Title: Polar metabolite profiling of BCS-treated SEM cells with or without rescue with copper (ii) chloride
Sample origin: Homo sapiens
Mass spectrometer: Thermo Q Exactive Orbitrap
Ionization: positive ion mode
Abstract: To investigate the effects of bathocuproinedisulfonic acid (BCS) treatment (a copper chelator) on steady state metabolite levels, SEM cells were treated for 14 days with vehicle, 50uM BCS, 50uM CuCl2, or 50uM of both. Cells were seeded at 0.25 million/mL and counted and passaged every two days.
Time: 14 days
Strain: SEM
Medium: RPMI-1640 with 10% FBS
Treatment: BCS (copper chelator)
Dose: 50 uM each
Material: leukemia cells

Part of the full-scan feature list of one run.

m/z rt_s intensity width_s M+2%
176.139 360 5.5e5 12 -
219.057 360 1.9e5 57 -
229.199 360 1.8e5 57 -
502.243 360 1.8e5 41 -
131.081 360 1.4e5 32 -
363.026 360 1.3e5 35 -
139.075 360 9.5e4 88 -
311.179 360 9.1e4 25 -
123.014 360 9.0e4 53 -
191.027 360 8.8e4 13 -
748.989 360 8.7e4 10 -
139.125 362 2.1e5 16 -
139.112 362 1.9e5 25 -
247.088 362 1.7e5 60 -
198.185 362 1.1e5 74 -
610.179 362 1.0e5 129 -
180.146 362 9.5e4 16 -
186.124 362 9.5e4 19 -
185.117 362 8.1e4 28 -
356.167 362 7.7e4 15 -
123.117 362 7.2e4 12 -
346.148 363 8.0e5 20 -
353.165 363 4.8e5 20 -
732.999 363 2.6e5 86 -
263.076 363 2.5e5 31 -
138.122 363 2.0e5 16 -
133.099 363 1.8e5 15 -
664.454 363 1.2e5 65 -
168.090 363 1.2e5 18 -
394.169 363 1.1e5 13 -
786.593 363 1.1e5 23 -
789.612 363 9.8e4 32 -
137.096 363 8.7e4 47 -
186.149 363 8.7e4 25 -
301.088 363 8.4e4 38 -
279.093 363 7.7e4 74 -
227.139 363 6.7e4 18 -
162.076 365 4.2e5 28 -
486.026 365 3.7e5 19 -
91.107 365 2.2e5 18 -
760.576 365 1.8e5 38 -
313.175 365 1.4e5 41 -
115.075 365 1.2e5 220 -
74.086 365 1.1e5 16 -
253.154 365 9.7e4 40 -
126.091 365 9.1e4 60 -
101.071 365 8.9e4 28 -
537.167 365 8.8e4 32 -
522.252 365 8.0e4 16 -
831.905 365 7.5e4 23 -
293.195 365 7.2e4 68 -
252.105 365 7.1e4 13 -
132.097 366 3.6e5 18 -
90.547 366 1.9e5 32 -
377.165 366 1.7e5 62 -
448.232 366 1.4e5 44 -
173.128 366 1.2e5 20 -
762.590 366 1.1e5 29 -
270.115 366 1.1e5 60 -
212.084 366 9.6e4 31 -
204.058 366 8.9e4 41 -
441.269 366 7.8e4 15 -
179.128 366 7.7e4 13 -
208.170 366 6.9e4 44 -
155.034 368 4.6e5 43 -
283.038 368 3.1e5 47 -
124.087 368 2.8e5 80 -
294.115 368 1.9e5 40 -
293.041 368 1.8e5 38 -
133.072 368 1.6e5 12 -
418.948 368 1.4e5 29 -
203.062 368 1.2e5 43 -
139.049 368 9.7e4 45 -
437.933 368 9.0e4 12 -
94.065 368 8.5e4 58 -
418.931 368 7.7e4 7 -
216.196 368 7.5e4 28 -
116.107 368 7.1e4 31 -
187.108 368 7.0e4 10 -
374.143 369 3.0e5 19 -
212.091 369 1.9e5 19 -
445.176 369 1.2e5 70 -
80.049 369 1.2e5 140 -
209.154 369 1.1e5 69 -
254.084 369 1.0e5 66 -
214.099 369 9.7e4 43 -
248.149 369 9.3e4 22 -
517.040 369 9.2e4 19 -
144.102 369 9.0e4 71 -
336.325 369 8.9e4 25 -
151.039 369 8.2e4 18 -
136.105 369 7.5e4 12 -
484.253 369 7.4e4 10 -
72.044 371 3.0e5 29 -
381.160 371 1.9e5 19 -
231.134 371 1.2e5 18 -
238.090 371 1.2e5 60 -
818.926 371 1.1e5 41 -
365.205 371 1.0e5 48 -
181.122 371 8.5e4 60 -
146.081 371 8.1e4 37 -
134.118 372 2.5e5 25 -
233.113 372 1.7e5 18 -
297.134 374 1.7e5 65 -
404.980 374 1.7e5 38 -
211.169 374 1.2e5 71 -
154.086 374 1.0e5 65 -
250.988 374 8.4e4 46 -
169.133 374 6.6e4 13 -
516.037 375 4.0e5 26 -
436.930 375 3.4e5 50 -
84.044 375 2.3e5 31 -
138.076 375 1.9e5 22 -
194.085 375 1.4e5 41 -
200.055 375 1.1e5 63 -
172.170 375 9.6e4 72 -
198.149 375 8.8e4 29 -
684.196 375 8.3e4 10 -
271.095 375 7.8e4 48 -
212.087 375 7.3e4 15 -
147.076 377 2.0e5 25 -
383.216 377 1.6e5 57 -
281.139 377 1.3e5 142 -
304.102 377 1.2e5 29 -
332.097 377 8.1e4 7 -
352.320 377 7.8e4 47 -
135.080 377 7.1e4 15 -
243.050 378 8.4e5 69 -
183.076 378 2.3e5 16 -
334.112 378 1.2e5 24 -
160.060 378 1.0e5 29 -
290.268 378 9.5e4 79 -
362.107 378 8.3e4 13 -
288.107 378 7.7e4 62 -
338.341 378 6.6e4 19 -
130.159 380 2.8e5 22 -
203.175 380 2.1e5 90 -
830.903 380 1.8e5 35 -
192.138 380 1.3e5 53 -
229.082 380 9.1e4 21 -
321.015 380 8.4e4 32 -
157.097 380 8.0e4 13 -
228.123 380 7.9e4 21 -
362.156 380 7.7e4 9 -
117.070 380 7.3e4 12 -
853.883 380 6.7e4 16 -
119.081 381 5.1e5 29 -
681.476 381 1.2e5 48 -
102.056 381 9.0e4 12 -
231.097 382 6.5e5 47 -
193.134 382 1.2e5 65 -
204.106 382 1.2e5 19 -
168.138 382 9.9e4 66 -
646.020 382 7.5e4 46 -
156.066 384 2.3e5 25 -
138.054 384 2.1e5 25 -
276.195 384 1.0e5 50 -
836.906 385 5.8e5 35 -
496.938 385 1.8e5 56 -
158.076 385 1.5e5 21 -
438.219 385 1.4e5 91 -
200.165 385 1.1e5 97 -
326.105 385 9.2e4 47 -
198.113 385 7.4e4 34 -
287.221 385 7.1e4 46 -
252.105 385 7.1e4 15 -
295.210 385 6.6e4 34 -
140.044 387 5.1e5 21 -
186.076 387 2.5e5 51 -
370.118 387 1.6e5 18 -
185.165 387 1.2e5 22 -
151.058 387 1.2e5 12 -
632.041 387 1.1e5 49 -
330.008 387 1.0e5 77 -
156.081 387 8.9e4 19 -
601.068 387 8.7e4 10 -
396.197 387 8.4e4 68 -
140.070 387 8.3e4 48 -
336.325 387 7.3e4 9 -
125.023 387 7.2e4 12 -
261.242 387 6.5e4 15 -
137.045 388 5.6e5 21 -
155.075 388 2.6e5 21 -
118.065 388 2.3e5 29 -
107.065 388 2.1e5 21 -
132.081 388 1.6e5 22 -
400.242 388 1.3e5 54 -
157.079 388 1.2e5 19 -
286.248 388 8.7e4 55 -
428.383 388 8.5e4 43 -
108.060 388 8.4e4 13 -
522.251 388 8.2e4 34 -
102.091 388 7.7e4 55 -
130.065 388 7.2e4 10 -
226.159 388 6.8e4 15 -
104.053 390 7.9e5 21 -
146.060 390 4.0e5 19 -
123.055 390 3.0e5 18 -
144.081 390 2.5e5 19 -
852.881 390 1.7e5 34 -
